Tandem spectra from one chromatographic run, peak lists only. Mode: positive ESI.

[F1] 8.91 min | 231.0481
- 130.123|56
- 159.095|563
- 167.025|22
- 185.071|999
- 186.126|49
- 187.169|99
- 188.065|44
- 195.062|167
- 203.175|72
- 213.158|52

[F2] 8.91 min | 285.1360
- 82.998|68
- 125.037|21
- 168.974|23
- 185.114|999
- 186.062|105
- 187.048|42
- 199.059|46
- 201.091|57
- 202.164|21
- 222.066|21
- 223.046|36
- 224.102|29
- 240.157|30
- 241.071|39
- 242.059|54
- 249.025|25
- 256.083|25
- 258.161|62
- 267.108|227
- 268.105|165
- 268.962|25

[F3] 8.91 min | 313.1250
- 168.108|214
- 185.048|999
- 187.960|260
- 206.122|268
- 223.082|152
- 224.040|158
- 231.085|449
- 243.105|425
- 256.048|433
- 257.149|177
- 266.120|337
- 267.093|491
- 268.065|305
- 269.105|516
- 270.106|243
- 283.166|177
- 284.142|529
- 285.111|432
- 286.146|233
- 294.150|297
- 295.012|388
- 296.065|335

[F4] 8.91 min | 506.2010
- 171.005|218
- 189.173|155
- 261.126|80
- 262.167|32
- 290.105|64
- 318.103|999
- 319.036|246
- 336.118|187
- 337.156|54
- 431.217|167
- 432.226|53
- 460.318|37
- 488.210|61

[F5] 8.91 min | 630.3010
- 318.093|75
- 403.198|60
- 415.220|65
- 431.219|128
- 432.151|33
- 472.121|31
- 474.086|30
- 483.196|37
- 502.232|199
- 516.165|59
- 517.196|398
- 518.210|87
- 557.316|52
- 559.282|123
- 573.301|65
- 585.195|195
- 601.264|97
- 602.299|999
- 603.221|147
- 611.609|46
- 612.276|692
- 613.289|143

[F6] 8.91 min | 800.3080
- 491.197|116
- 611.171|121
- 669.278|155
- 680.001|122
- 685.149|151
- 686.317|177
- 687.206|142
- 702.357|102
- 710.317|103
- 715.388|209
- 742.631|104
- 754.188|167
- 755.267|339
- 756.363|124
- 763.306|159
- 764.475|233
- 765.331|102
- 771.321|188
- 772.336|300
- 781.256|542
- 782.304|999
- 783.278|639

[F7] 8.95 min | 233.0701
- 68.015|28
- 86.096|655
- 120.080|975
- 136.020|25
- 144.159|55
- 148.055|26
- 158.032|50
- 162.079|27
- 170.178|999
- 171.093|27
- 179.997|31
- 186.058|27
- 187.107|512
- 188.138|514
- 197.076|43
- 197.917|27
- 203.178|33
- 204.079|36
- 205.057|132
- 205.899|49
- 215.112|269
- 215.994|57

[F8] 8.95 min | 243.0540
- 172.047|999
- 173.030|134
- 198.067|643
- 199.034|117
- 200.118|730
- 201.087|64
- 214.125|42
- 215.102|21
- 216.022|105
- 216.937|25
- 226.013|204
- 226.976|41

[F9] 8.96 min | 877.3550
- 387.145|82
- 388.334|23
- 406.194|92
- 415.173|67
- 463.163|179
- 464.147|36
- 532.274|22
- 560.184|40
- 612.293|24
- 640.153|34
- 641.262|20
- 702.266|33
- 730.297|283
- 731.152|74
- 849.404|999
- 850.378|243
- 860.192|31

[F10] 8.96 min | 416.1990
- 143.189|25
- 171.014|66
- 242.118|213
- 243.151|23
- 313.165|332
- 314.110|87
- 341.140|999
- 342.108|171
- 387.173|34
- 398.217|21

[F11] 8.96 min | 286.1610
- 116.105|727
- 117.014|42
- 143.061|151
- 171.077|999
- 172.063|121
- 173.086|299
- 174.037|25
- 189.061|41

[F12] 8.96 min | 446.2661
- 271.158|35
- 273.072|53
- 276.089|372
- 277.176|57
- 299.152|205
- 300.235|31
- 318.124|171
- 333.087|84
- 334.272|23
- 335.259|110
- 361.086|90
- 400.318|75
- 401.136|82
- 402.180|23
- 416.998|25
- 418.185|999
- 419.228|72
- 420.087|21
- 428.306|103
- 429.269|315

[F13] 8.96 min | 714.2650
- 278.147|142
- 286.171|318
- 401.040|140
- 433.047|137
- 583.180|157
- 598.371|999
- 599.278|288
- 600.206|173
- 612.127|128
- 647.194|197
- 656.314|181
- 659.151|156
- 667.100|114
- 672.000|273
- 677.094|327
- 678.155|131
- 679.393|123
- 685.284|161
- 695.206|870
- 696.256|956
- 697.248|201
- 699.158|140

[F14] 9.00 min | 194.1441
- 70.018|50
- 80.986|58
- 86.061|34
- 96.044|24
- 98.044|210
- 110.015|73
- 122.101|21
- 137.072|46
- 138.127|494
- 139.069|35
- 148.098|77
- 149.116|30
- 150.126|50
- 151.098|35
- 164.164|49
- 165.123|959
- 166.131|999
- 167.098|128
- 175.149|112
- 176.075|22
- 179.009|109
- 189.993|28

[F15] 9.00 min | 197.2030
- 84.111|148
- 129.118|865
- 141.071|999
- 152.069|53
- 155.064|29

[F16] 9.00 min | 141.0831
- 84.063|294
- 96.023|53
- 113.033|999
- 124.148|335

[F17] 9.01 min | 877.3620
- 387.210|45
- 406.186|50
- 415.177|54
- 463.204|138
- 532.428|23
- 560.268|40
- 612.280|23
- 640.186|75
- 702.295|25
- 730.254|325
- 731.209|41
- 831.198|34
- 849.300|999
- 850.335|186
- 859.347|34

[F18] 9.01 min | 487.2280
- 171.101|59
- 228.290|22
- 242.066|312
- 243.124|48
- 313.164|569
- 314.072|36
- 317.097|28
- 341.169|999
- 342.206|90
- 370.155|123
- 398.193|232
- 399.163|60
- 469.158|140

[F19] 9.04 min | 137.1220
- 55.957|42
- 68.974|51
- 80.997|41
- 82.080|376
- 90.935|25
- 93.071|114
- 94.049|93
- 95.070|81
- 96.113|287
- 107.066|84
- 108.079|225
- 109.089|793
- 120.116|183
- 122.133|999
- 131.927|28

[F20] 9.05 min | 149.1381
- 79.987|187
- 80.986|38
- 82.025|95
- 94.020|315
- 94.979|42
- 107.071|177
- 108.123|249
- 119.126|40
- 120.073|47
- 121.032|584
- 122.024|891
- 127.065|40
- 132.112|226
- 132.933|34
- 134.125|999
- 135.077|52
- 139.064|63

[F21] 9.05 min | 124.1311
- 80.968|296
- 91.955|236
- 92.993|150
- 109.124|999

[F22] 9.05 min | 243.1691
- 86.084|26
- 132.074|194
- 197.124|999
- 198.176|48
- 225.089|282

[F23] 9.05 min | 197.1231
- 84.073|193
- 112.992|270
- 129.054|932
- 141.052|999
- 151.970|54
- 154.957|52
- 169.045|67

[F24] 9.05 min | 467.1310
- 177.912|102
- 335.136|142
- 336.298|126
- 353.174|125
- 368.981|111
- 386.084|131
- 392.958|158
- 396.225|112
- 420.190|236
- 421.197|101
- 422.260|160
- 423.312|197
- 430.081|102
- 436.066|190
- 438.074|183
- 439.226|229
- 440.144|185
- 448.088|487
- 449.253|999
- 450.187|470
- 458.053|130
- 458.924|117

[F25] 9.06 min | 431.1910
- 268.173|91
- 286.201|83
- 300.223|110
- 315.164|190
- 317.096|88
- 342.019|137
- 343.088|107
- 343.913|99
- 357.204|127
- 364.017|75
- 368.100|75
- 384.114|85
- 385.006|111
- 386.237|247
- 389.247|84
- 395.100|108
- 402.209|677
- 403.222|999
- 404.178|359
- 412.139|458
- 413.105|299
- 414.135|379

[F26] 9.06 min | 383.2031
- 167.060|23
- 183.195|999
- 184.153|110
- 185.077|37
- 211.134|671
- 212.108|72
- 237.076|22
- 268.124|516
- 269.077|84
- 270.108|82
- 285.164|22
- 286.092|250
- 287.091|48
- 308.179|67
- 311.204|385
- 312.197|72
- 337.135|40
- 338.107|23
- 355.150|146
- 356.062|32
- 365.190|54
- 366.107|21

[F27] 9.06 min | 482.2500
- 167.151|81
- 183.090|73
- 211.104|33
- 268.165|58
- 337.212|710
- 338.090|126
- 340.253|74
- 341.127|35
- 365.134|750
- 366.181|154
- 369.099|42
- 383.172|405
- 384.155|66
- 395.160|37
- 410.110|28
- 436.213|675
- 437.176|205
- 453.265|29
- 454.248|445
- 455.277|92
- 464.232|999
- 465.136|189

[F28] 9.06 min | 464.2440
- 277.072|78
- 323.126|105
- 334.143|31
- 351.126|354
- 351.973|48
- 362.130|61
- 365.241|48
- 367.078|45
- 378.117|40
- 379.250|33
- 390.170|56
- 391.167|198
- 392.169|89
- 395.194|219
- 396.184|63
- 407.179|40
- 419.202|293
- 420.212|93
- 436.251|999
- 437.266|166
- 446.236|122
- 447.218|137

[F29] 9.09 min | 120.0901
- 91.035|58
- 93.125|999
- 93.895|57
- 103.050|939

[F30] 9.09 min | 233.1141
- 86.055|568
- 120.087|999
- 121.149|81
- 134.078|49
- 136.152|36
- 144.091|61
- 148.076|35
- 162.040|59
- 163.098|29
- 170.074|797
- 171.062|58
- 173.090|95
- 187.098|295
- 188.064|434
- 197.105|45
- 197.994|26
- 203.048|26
- 204.135|72
- 205.151|137
- 206.140|34
- 215.112|225
- 215.974|35

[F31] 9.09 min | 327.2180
- 169.188|39
- 197.136|102
- 211.176|24
- 214.193|134
- 225.187|117
- 226.142|30
- 239.121|154
- 242.184|166
- 243.078|22
- 253.219|999
- 254.142|153
- 284.063|23
- 284.881|27
- 310.237|511
- 311.207|33

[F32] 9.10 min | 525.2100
- 283.104|65
- 316.054|57
- 323.199|65
- 337.259|58
- 395.173|60
- 411.032|64
- 416.353|61
- 422.070|71
- 450.123|59
- 451.150|80
- 453.144|55
- 478.077|99
- 479.218|59
- 481.128|177
- 489.216|223
- 497.255|176
- 498.167|153
- 506.243|221
- 507.173|999
- 508.203|307
- 509.251|62
- 515.424|61

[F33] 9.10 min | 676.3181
- 341.170|65
- 359.105|672
- 360.111|195
- 389.144|100
- 431.235|85
- 443.147|71
- 460.244|122
- 470.188|41
- 488.162|215
- 489.281|55
- 506.181|373
- 507.201|209
- 531.175|283
- 532.413|78
- 541.172|46
- 559.247|999
- 560.232|327
- 577.189|69
- 630.134|82
- 641.185|31
- 658.251|255
- 659.205|58

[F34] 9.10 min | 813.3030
- 454.095|73
- 464.132|64
- 563.369|92
- 588.245|102
- 603.549|65
- 618.458|70
- 624.258|175
- 625.181|112
- 699.164|72
- 747.547|85
- 750.018|74
- 758.337|65
- 759.299|63
- 771.760|64
- 776.209|222
- 778.266|121
- 784.338|196
- 794.364|999
- 795.256|680
- 796.408|242
- 797.634|143
- 803.364|105

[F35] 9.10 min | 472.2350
- 143.190|39
- 205.207|41
- 228.157|39
- 256.844|36
- 268.058|115
- 285.086|22
- 325.154|115
- 357.187|41
- 359.442|51
- 375.204|99
- 376.011|40
- 387.144|168
- 405.961|21
- 426.205|54
- 427.133|67
- 444.156|841
- 444.994|133
- 454.271|999
- 455.191|133

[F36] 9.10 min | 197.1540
- 84.064|158
- 86.038|647
- 113.081|186
- 126.022|21
- 129.059|868
- 141.037|999
- 141.993|28
- 151.144|23
- 152.124|96
- 155.170|59
- 168.114|25
- 169.091|76
- 169.961|22
- 180.131|24

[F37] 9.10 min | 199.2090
- 68.012|28
- 86.051|999
- 114.098|25
- 128.119|20
- 129.022|24
- 130.071|21
- 136.144|360
- 137.062|37
- 142.024|35
- 143.038|139
- 153.117|275
- 154.089|160
- 170.072|27
- 171.125|231
- 172.056|41
- 181.139|144
- 182.053|20

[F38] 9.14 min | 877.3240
- 387.229|55
- 406.161|75
- 415.195|102
- 435.240|31
- 463.241|144
- 560.350|96
- 612.371|69
- 640.278|48
- 730.323|434
- 731.473|52
- 781.353|24
- 832.205|49
- 849.342|999
- 850.347|286
- 851.148|38

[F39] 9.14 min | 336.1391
- 120.105|159
- 143.044|291
- 171.046|999
- 177.001|36
- 189.112|85
- 223.148|288
- 234.165|22
- 290.026|22
- 318.153|90

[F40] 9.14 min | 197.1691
- 84.041|158
- 113.049|234
- 129.085|846
- 141.107|999
- 152.083|62
- 155.075|25

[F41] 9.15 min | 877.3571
- 387.217|98
- 406.191|24
- 415.178|69
- 463.261|218
- 464.175|29
- 560.360|69
- 611.999|30
- 702.429|35
- 703.572|28
- 730.246|395
- 731.330|42
- 831.423|23
- 848.704|33
- 849.324|999
- 850.336|220
- 851.025|28
- 859.534|31
- 860.337|24

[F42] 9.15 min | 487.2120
- 171.090|43
- 242.139|354
- 245.907|22
- 285.090|27
- 313.141|547
- 314.343|21
- 317.280|23
- 341.201|999
- 342.237|33
- 370.160|129
- 380.338|25
- 398.206|395
- 399.278|44
- 469.207|81

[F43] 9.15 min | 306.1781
- 148.106|330
- 168.994|129
- 175.146|102
- 176.065|203
- 191.024|46
- 197.129|258
- 215.130|172
- 220.205|57
- 223.137|49
- 225.230|999
- 226.187|95
- 235.100|51
- 243.099|55
- 244.163|110
- 260.160|52
- 261.084|63
- 269.032|139
- 277.076|87
- 278.275|51
- 287.129|156
- 288.242|281
- 289.126|89

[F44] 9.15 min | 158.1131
- 57.975|27
- 59.013|175
- 73.021|304
- 73.981|82
- 83.033|72
- 84.108|318
- 86.092|304
- 101.068|144
- 102.110|194
- 112.006|999
- 113.098|66
- 114.035|876
- 115.070|32
- 128.079|67
- 130.110|970
- 131.005|22

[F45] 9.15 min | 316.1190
- 175.015|71
- 187.032|68
- 202.128|85
- 203.083|117
- 220.015|87
- 225.077|109
- 227.132|54
- 232.101|55
- 242.069|75
- 244.220|60
- 245.181|796
- 269.054|230
- 270.272|76
- 271.055|265
- 272.163|134
- 274.153|78
- 287.169|227
- 288.194|999
- 289.049|162
- 297.104|501
- 298.135|282
- 299.083|267

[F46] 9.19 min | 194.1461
- 69.986|91
- 86.057|68
- 109.109|90
- 110.076|78
- 114.044|64
- 137.067|125
- 138.014|517
- 148.062|98
- 149.134|66
- 150.088|107
- 151.988|60
- 162.956|58
- 163.999|135
- 165.157|611
- 166.161|999
- 167.126|557
- 175.047|107
- 176.144|149
- 179.200|164
- 185.038|91
- 189.030|95
- 189.964|50

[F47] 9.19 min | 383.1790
- 183.130|999
- 184.052|216
- 185.120|36
- 211.165|532
- 212.027|68
- 268.159|397
- 269.099|41
- 270.101|102
- 277.021|29
- 283.971|29
- 285.152|47
- 286.063|194
- 287.130|59
- 308.131|47
- 309.148|69
- 311.173|329
- 312.037|154
- 337.095|35
- 338.034|48
- 355.152|59
- 356.254|63
- 365.095|43

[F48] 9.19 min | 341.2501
- 199.136|32
- 239.146|195
- 256.095|79
- 267.176|999
- 268.144|64
- 270.194|127
- 324.191|64

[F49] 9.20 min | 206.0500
- 148.932|239
- 178.078|647
- 181.135|248
- 189.958|405
- 201.012|262
- 202.183|183
- 203.113|999

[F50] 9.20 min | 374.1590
- 120.073|55
- 150.055|56
- 216.147|54
- 223.091|61
- 225.092|206
- 226.062|51
- 242.977|70
- 258.081|65
- 259.085|81
- 304.132|66
- 311.690|68
- 327.084|80
- 328.138|199
- 329.041|241
- 330.100|196
- 344.141|180
- 345.138|251
- 346.177|999
- 347.078|315
- 355.136|189
- 356.128|308
- 357.058|341

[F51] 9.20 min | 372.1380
- 212.023|129
- 213.097|114
- 243.176|152
- 255.944|91
- 257.091|103
- 258.131|90
- 282.107|169
- 283.107|142
- 285.102|138
- 311.109|246
- 324.063|95
- 326.221|445
- 327.158|187
- 328.186|268
- 329.160|999
- 329.981|249
- 342.130|113
- 343.276|127
- 344.160|425
- 345.173|345
- 354.113|643
- 355.067|656

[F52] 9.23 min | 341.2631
- 239.207|194
- 242.182|25
- 256.185|65
- 267.180|999
- 268.106|54
- 270.174|125
- 324.194|93

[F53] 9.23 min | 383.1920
- 167.033|35
- 183.194|999
- 184.222|104
- 185.054|29
- 211.143|822
- 212.163|49
- 252.854|23
- 268.172|574
- 269.137|89
- 270.024|114
- 286.206|216
- 298.063|20
- 308.167|57
- 311.215|292
- 312.351|72
- 317.310|25
- 338.030|25
- 355.191|228
- 356.142|26
- 356.811|25
- 365.066|62
- 366.126|56

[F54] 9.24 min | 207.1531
- 151.017|121
- 165.059|999
- 166.071|70
- 179.142|825
- 180.181|83

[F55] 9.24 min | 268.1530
- 169.002|38
- 170.113|72
- 175.009|104
- 196.014|49
- 199.075|36
- 208.082|120
- 211.161|70
- 212.084|192
- 213.263|56
- 214.158|76
- 222.133|81
- 223.160|291
- 224.075|999
- 225.040|123
- 226.086|93
- 226.987|35
- 238.995|33
- 240.040|168
- 241.077|255
- 241.961|89
- 250.077|758
- 251.203|127

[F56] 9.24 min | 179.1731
- 70.033|999
- 110.084|85
- 122.089|35
- 136.073|46
- 137.137|35
- 150.084|296
- 151.077|300
- 152.054|86

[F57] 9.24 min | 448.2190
- 169.129|50
- 195.035|53
- 277.096|999
- 278.087|209
- 292.082|44
- 294.161|49
- 322.229|43
- 323.191|42
- 334.087|97
- 351.149|252
- 352.125|44
- 363.191|251
- 364.111|53
- 379.114|236
- 380.120|64
- 391.205|194
- 392.208|71
- 402.226|104
- 420.203|670
- 421.143|160
- 430.150|136
- 431.163|41

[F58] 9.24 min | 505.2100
- 380.220|69
- 390.188|41
- 406.154|69
- 407.216|112
- 408.180|270
- 409.125|73
- 430.148|38
- 432.194|162
- 433.164|39
- 436.179|327
- 437.136|43
- 438.304|44
- 448.237|44
- 459.252|38
- 460.222|156
- 461.250|45
- 476.225|50
- 477.210|999
- 478.231|226
- 486.204|110
- 487.195|438
- 488.168|136

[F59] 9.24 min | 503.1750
- 359.180|133
- 361.198|114
- 375.086|99
- 377.156|85
- 386.127|76
- 422.179|66
- 423.119|70
- 429.133|127
- 431.256|83
- 437.188|139
- 457.236|173
- 458.156|201
- 459.186|72
- 460.149|88
- 461.507|75
- 467.247|227
- 473.255|115
- 474.318|158
- 475.228|227
- 476.151|161
- 485.140|999
- 486.188|791

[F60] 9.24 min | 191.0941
- 84.033|58
- 120.049|61
- 121.047|21
- 122.091|30
- 130.103|34
- 132.021|44
- 134.124|26
- 135.095|23
- 144.044|109
- 145.133|28
- 146.118|123
- 149.098|425
- 150.003|31
- 160.052|70
- 161.037|31
- 162.122|440
- 163.084|140
- 164.059|21
- 172.104|999
- 173.041|191
- 174.033|130
- 176.212|21

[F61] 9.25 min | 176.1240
- 130.106|320
- 130.958|26
- 146.065|852
- 147.176|91
- 158.006|999
- 158.956|80

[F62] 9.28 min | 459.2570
- 133.109|488
- 175.030|124
- 177.098|999
- 177.996|51
- 219.034|44
- 221.175|456
- 223.231|73
- 239.127|46
- 264.159|52
- 265.164|462
- 283.306|83
- 309.177|327
- 310.144|49
- 327.173|188
- 353.164|289
- 371.201|617
- 372.097|58
- 397.240|105
- 415.268|769
- 416.166|137
- 440.173|73
- 441.236|234

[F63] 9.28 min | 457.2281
- 334.073|140
- 346.182|144
- 366.880|126
- 387.164|172
- 393.181|148
- 402.200|387
- 408.032|206
- 409.313|214
- 410.155|223
- 411.103|168
- 412.116|353
- 413.100|292
- 421.246|152
- 422.041|131
- 428.111|282
- 429.229|348
- 430.210|999
- 438.086|474
- 439.202|935
- 440.208|975
- 441.067|180
- 448.715|180

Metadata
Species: Trichophyton erinacei
Mass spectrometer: Orbitrap Fusion
Strain: IMI 101051
Extract: HP-20 resin, acetone eluate
Material: culture broth extract
Medium: Sabouraud dextrose broth
Study: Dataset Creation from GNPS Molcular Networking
